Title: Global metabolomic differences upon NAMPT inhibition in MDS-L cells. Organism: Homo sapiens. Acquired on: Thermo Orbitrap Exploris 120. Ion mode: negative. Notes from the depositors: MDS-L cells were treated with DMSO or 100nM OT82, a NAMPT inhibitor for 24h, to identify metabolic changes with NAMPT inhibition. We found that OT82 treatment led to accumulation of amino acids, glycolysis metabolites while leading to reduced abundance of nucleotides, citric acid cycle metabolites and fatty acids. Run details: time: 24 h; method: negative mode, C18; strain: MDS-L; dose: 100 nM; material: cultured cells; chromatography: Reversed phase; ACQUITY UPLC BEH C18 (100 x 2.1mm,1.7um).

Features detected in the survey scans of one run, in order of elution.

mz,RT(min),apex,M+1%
655.456,2.92,2.6e4,-
100.934,2.92,1.3e5,-
500.278,2.92,1.2e5,37
339.327,2.92,5.4e4,-
96.009,2.92,4.3e4,-
269.103,2.92,3.6e4,-
73.030,2.92,3.5e4,-
399.097,2.92,6.5e4,-
450.297,2.92,5.2e4,-
317.161,2.92,3.9e4,-
366.222,2.92,3.9e4,-
433.335,2.92,3.4e4,-
155.035,2.92,3.1e4,-
367.270,2.93,6.5e4,-
271.119,2.93,6.3e4,-
75.009,2.93,5.1e4,-
155.071,2.93,4.9e4,-
451.291,2.93,4.1e4,-
116.893,2.93,3.9e4,-
654.461,2.93,3.5e4,-
221.800,2.93,2.8e4,-
321.211,2.93,5.4e4,-
513.355,2.93,4.7e4,-
393.313,2.93,4.6e4,-
509.261,2.93,4.5e4,-
307.195,2.93,4.1e4,-
183.066,2.93,3.6e4,-
285.207,2.93,3.4e4,-
213.113,2.93,3.3e4,-
302.073,2.93,3.3e4,-
313.175,2.93,3.1e4,-
215.129,2.93,3.0e4,-
145.087,2.93,2.9e4,-
95.025,2.93,2.5e4,-
305.249,2.94,6.7e4,-
222.125,2.94,4.1e4,-
134.047,2.94,3.4e4,-
130.957,2.94,3.4e4,-
343.140,2.94,3.2e4,-
180.957,2.94,2.9e4,-
720.497,2.94,2.8e4,-
291.145,2.94,2.8e4,-
143.021,2.95,4.2e4,-
361.278,2.95,4.0e4,-
249.078,2.95,3.7e4,-
542.301,2.95,3.7e4,-
173.118,2.95,3.5e4,-
116.964,2.95,3.4e4,-
172.958,2.95,3.2e4,-
135.895,2.95,2.1e5,-
331.264,2.95,1.5e5,-
116.910,2.95,3.4e4,-
116.948,2.95,2.9e4,-
473.283,2.95,2.8e4,-
731.436,2.95,2.6e4,-
701.540,2.96,3.8e4,-
501.398,2.96,3.2e4,-
102.957,2.96,4.2e4,-
749.532,2.96,4.0e4,-
145.027,2.96,3.7e4,-
305.023,2.96,3.1e4,-
365.342,2.96,8.1e4,-
159.919,2.96,4.6e4,-
199.098,2.96,3.9e4,-
84.009,2.96,3.4e4,-
417.211,2.96,2.9e4,-
561.437,2.96,2.9e4,-
155.002,2.97,3.5e5,-
83.025,2.97,2.2e5,-
597.529,2.97,1.3e5,47
130.931,2.97,3.9e4,-
185.045,2.97,3.6e4,-
315.109,2.97,3.2e4,-
595.372,2.97,3.1e4,-
345.155,2.97,3.0e4,-
212.911,2.97,2.7e4,-
112.999,2.97,2.5e4,-
678.552,2.97,7.0e4,-
387.294,2.97,3.3e4,-
705.571,2.97,3.2e4,-
349.236,2.98,4.7e4,-
158.912,2.98,4.2e4,-
397.254,2.98,2.9e4,-
330.292,2.98,2.6e4,-
445.336,2.98,2.5e4,-
127.001,2.98,3.6e5,-
366.222,2.98,4.8e4,-
422.328,2.98,3.5e4,-
247.082,2.98,3.4e4,-
189.077,2.98,3.3e4,-
98.025,2.99,4.8e4,-
137.987,2.99,4.0e4,-
210.044,2.99,3.5e4,-
612.331,2.99,3.4e4,-
473.283,2.99,4.4e4,-
279.164,2.99,4.3e4,-
765.526,2.99,3.7e4,-
341.270,2.99,3.6e4,-
171.030,2.99,3.6e4,-
276.054,2.99,3.1e4,-
312.299,3.00,5.4e4,-
116.943,3.00,4.2e4,-
311.981,3.00,3.8e4,-
395.293,3.00,3.0e4,-
138.020,3.00,2.7e4,-
126.905,3.00,4.7e4,-
369.267,3.00,4.6e4,-
641.591,3.00,4.3e4,-
83.050,3.00,3.9e4,-
115.076,3.00,3.5e4,-
211.059,3.00,3.1e4,-
313.129,3.00,3.0e4,-
254.852,3.00,2.8e4,-
315.109,3.01,3.8e4,-
515.282,3.01,3.1e4,-
311.296,3.01,1.8e5,-
792.576,3.01,4.1e4,-
257.139,3.01,4.1e4,-
183.066,3.01,3.8e4,-
468.281,3.01,3.1e4,-
597.368,3.02,3.9e4,-
196.028,3.02,3.9e4,-
221.801,3.02,3.5e4,-
233.103,3.02,2.9e4,-
779.571,3.03,2.7e4,-
130.957,3.03,2.6e4,-
313.175,3.03,2.5e4,-
112.955,3.03,1.2e5,-
129.976,3.03,3.9e4,-
122.024,3.03,3.2e4,-
239.060,3.04,3.6e4,-
287.150,3.04,2.7e4,-
337.311,3.04,9.6e4,-
819.595,3.04,4.0e4,-
343.886,3.04,3.2e4,-
116.945,3.04,2.7e4,-
127.001,3.05,3.2e5,-
536.406,3.05,4.8e4,-
306.201,3.05,3.8e4,-
249.153,3.05,3.7e4,-
173.118,3.05,3.3e4,-
199.170,3.05,2.9e4,-
124.002,3.05,7.9e4,-
269.212,3.05,4.5e4,-
145.087,3.05,2.7e4,-
138.860,3.05,6.4e4,-
113.989,3.05,5.5e4,-
747.517,3.05,3.6e4,-
257.067,3.05,3.4e4,-
121.016,3.05,2.6e4,-
116.947,3.05,2.5e4,-
180.034,3.06,1.4e5,-
314.195,3.06,6.1e4,-
419.239,3.06,4.8e4,-
241.996,3.06,4.7e4,-
614.563,3.06,4.7e4,-
297.244,3.06,4.3e4,-
320.190,3.06,4.3e4,-
655.456,3.06,3.8e4,-
221.067,3.06,3.5e4,-
143.108,3.06,2.7e4,-
239.093,3.06,2.6e4,-
177.056,3.06,2.5e4,-
99.926,3.06,2.9e5,-
367.270,3.06,6.0e4,-
171.832,3.06,5.5e4,-
468.282,3.06,5.0e4,-
807.603,3.06,4.9e4,-
320.221,3.06,4.4e4,-
679.546,3.06,4.2e4,-
130.931,3.06,3.9e4,-
109.016,3.06,3.4e4,-
121.039,3.06,3.0e4,-
647.306,3.06,2.7e4,-
495.318,3.07,1.4e5,-
680.478,3.07,4.6e4,-
323.090,3.07,4.5e4,-
271.082,3.07,4.5e4,-
272.971,3.07,4.0e4,-
317.251,3.07,4.0e4,-
116.907,3.07,3.2e4,-
211.061,3.07,2.9e4,-
511.473,3.07,3.8e5,43
729.626,3.07,3.4e5,52
136.863,3.07,2.4e5,-
395.151,3.07,2.3e5,23
323.220,3.07,1.9e5,-
340.210,3.07,1.8e5,-
301.238,3.07,1.2e5,-
613.560,3.07,1.1e5,-
315.189,3.07,8.9e4,-
159.030,3.07,6.5e4,-
789.592,3.07,5.9e4,-
663.506,3.07,5.1e4,-
355.158,3.07,4.9e4,-
307.195,3.07,4.4e4,-
857.518,3.07,3.4e4,-
533.455,3.08,3.7e5,36
313.192,3.08,2.3e5,-
353.210,3.08,6.0e4,-
399.975,3.08,4.1e4,-
765.527,3.08,3.6e4,-
222.125,3.08,3.2e4,-
139.007,3.08,2.8e4,-
561.438,3.08,1.0e5,41
496.320,3.08,4.4e4,-
162.866,3.08,3.4e4,-
588.528,3.08,3.3e4,-
289.093,3.09,3.1e4,-
790.595,3.09,2.7e4,-
82.029,3.09,2.6e4,-
116.963,3.09,3.6e4,-
128.933,3.09,3.5e4,-
122.024,3.09,3.4e4,-
99.926,3.10,2.8e5,-
117.019,3.10,3.4e4,-
231.051,3.10,4.6e4,-
513.365,3.10,4.5e4,-
611.329,3.10,4.3e4,-
249.153,3.10,3.7e4,-
145.027,3.10,3.7e4,-
654.461,3.10,3.4e4,-
145.039,3.10,3.0e4,-
155.035,3.10,2.6e4,-
116.035,3.10,2.5e4,-
377.236,3.10,1.5e5,21
559.471,3.10,5.3e4,-
339.207,3.10,4.8e4,-
403.325,3.10,4.7e4,-
571.326,3.10,4.7e4,-
241.996,3.10,4.4e4,-
223.798,3.10,4.0e4,-
276.054,3.10,3.3e4,-
227.074,3.10,3.3e4,-
792.576,3.10,3.2e4,-
83.050,3.10,3.2e4,-
397.254,3.10,3.1e4,-
363.252,3.11,1.8e5,35
242.176,3.11,6.9e4,-
755.641,3.11,6.4e4,-
342.178,3.11,4.4e4,-
211.988,3.11,3.9e4,-
207.106,3.11,2.7e4,-
99.926,3.11,2.8e5,-
536.406,3.11,5.8e4,-
163.040,3.11,5.3e4,-
354.204,3.11,4.9e4,-
421.166,3.11,3.9e4,-
876.506,3.11,3.9e4,-
96.009,3.11,3.5e4,-
79.018,3.11,3.5e4,-
539.326,3.11,3.3e4,-
612.384,3.11,3.1e4,-
443.356,3.11,3.1e4,-
84.009,3.11,3.0e4,-
749.532,3.11,2.7e4,-
179.035,3.12,5.3e4,-
207.012,3.12,4.9e4,-
237.099,3.12,4.2e4,-
521.333,3.12,3.7e4,-
155.071,3.12,3.5e4,-
417.211,3.12,3.1e4,-
266.147,3.12,3.0e4,-
353.137,3.12,2.8e4,-
160.868,3.12,6.7e4,-
171.832,3.12,5.5e4,-
513.355,3.12,4.5e4,-
116.964,3.12,3.4e4,-
760.512,3.13,4.1e4,-
189.077,3.13,3.8e4,-
720.497,3.13,2.7e4,-
338.761,3.13,3.4e4,-
257.176,3.13,2.9e4,-
819.594,3.14,4.6e4,-
157.872,3.14,4.3e4,-
487.268,3.14,3.8e4,-
181.018,3.14,3.5e4,-
299.114,3.14,3.4e4,-
137.987,3.14,2.7e4,-
136.893,3.14,4.0e4,-
116.893,3.14,3.5e4,-
116.904,3.14,3.4e4,-
538.377,3.15,4.2e4,-
171.832,3.15,4.0e4,-
572.482,3.15,3.5e4,-
66.018,3.16,4.8e4,-
618.485,3.16,3.8e4,-
883.534,3.16,3.7e4,-
99.045,3.16,3.7e4,-
837.541,3.16,2.6e4,-
143.991,3.16,1.9e5,-
85.004,3.16,6.2e4,-
73.030,3.16,5.3e4,-
590.338,3.16,4.1e4,-
155.035,3.16,3.6e4,-
211.060,3.16,3.5e4,-
315.181,3.16,3.2e4,-
594.220,3.16,3.2e4,-
134.047,3.16,3.0e4,-
129.976,3.16,2.8e4,-
329.161,3.16,2.7e4,-
136.863,3.17,2.3e5,-
417.322,3.17,1.0e5,-
199.061,3.17,6.4e4,-
160.912,3.17,4.7e4,-
271.082,3.17,3.3e4,-
212.911,3.17,3.3e4,-
218.858,3.17,2.9e4,-
394.281,3.17,2.9e4,-
117.020,3.17,2.8e4,-
211.134,3.17,2.8e4,-
184.916,3.17,2.6e4,-
393.278,3.17,5.5e4,-
130.957,3.17,3.7e4,-
215.033,3.17,3.1e4,-
515.282,3.17,2.9e4,-
369.267,3.17,2.7e4,-
538.387,3.17,2.6e4,-
163.040,3.18,3.9e4,-
654.441,3.18,3.4e4,-
257.067,3.18,2.8e4,-
446.170,3.18,5.3e4,-
156.997,3.18,3.8e4,-
395.293,3.18,3.8e4,-
701.540,3.18,3.4e4,-
680.549,3.18,2.7e4,-
305.023,3.19,2.9e4,-
99.926,3.19,3.2e5,-
68.996,3.19,3.1e5,-
313.079,3.19,6.1e4,-
331.140,3.19,5.3e4,-
163.040,3.19,4.6e4,-
162.866,3.19,4.1e4,-
199.170,3.19,3.3e4,-
317.124,3.19,3.2e4,-
173.829,3.19,2.8e4,-
135.895,3.20,3.1e5,-
307.264,3.20,4.9e4,-
459.351,3.20,4.1e4,-
720.497,3.20,3.5e4,-
392.284,3.20,3.4e4,-
149.945,3.20,3.1e4,-
272.820,3.20,2.6e4,-
239.093,3.20,2.5e4,-
82.029,3.20,2.8e4,-
307.095,3.20,2.7e4,-
215.129,3.20,2.6e4,-
202.958,3.20,2.5e4,-
227.129,3.21,4.3e4,-
571.326,3.21,3.8e4,-
701.539,3.21,3.3e4,-
243.160,3.21,3.1e4,-
138.890,3.21,3.0e4,-
173.118,3.22,3.9e4,-
241.996,3.22,4.5e4,-
157.872,3.22,4.4e4,-
113.024,3.22,3.5e4,-
654.461,3.22,2.9e4,-
468.282,3.23,3.5e4,-
371.138,3.23,3.0e4,-
599.544,3.23,8.1e4,44
259.865,3.23,3.2e4,-
749.532,3.23,3.1e4,-
275.114,3.23,3.0e4,-
166.023,3.23,2.9e4,-
513.355,3.23,2.7e4,-
141.924,3.23,5.0e4,-
200.986,3.23,3.1e4,-
143.021,3.23,3.0e4,-
138.020,3.23,2.6e4,-
760.512,3.24,4.4e4,-
128.933,3.24,3.5e4,-
185.045,3.24,2.7e4,-
183.066,3.24,2.6e4,-
158.912,3.24,3.9e4,-
96.020,3.24,3.8e4,-
276.054,3.24,3.3e4,-
285.098,3.24,3.1e4,-
79.030,3.24,2.8e4,-
249.078,3.25,3.0e4,-
180.957,3.25,2.8e4,-
116.911,3.25,2.8e4,-
212.911,3.25,2.8e4,-
579.358,3.25,3.1e4,-
289.129,3.25,2.6e4,-
393.172,3.25,2.5e4,-
569.329,3.26,9.9e4,35
163.040,3.26,6.1e4,-
253.217,3.26,4.5e4,-
348.203,3.26,3.6e4,-
371.138,3.26,3.5e4,-
351.252,3.26,3.2e4,-
210.044,3.26,3.0e4,-
789.549,3.26,2.9e4,-
305.023,3.26,2.6e4,-
146.962,3.26,4.1e4,-
345.028,3.26,2.6e4,-
129.976,3.27,3.1e4,-
215.129,3.27,2.7e4,-
876.506,3.27,2.6e4,-
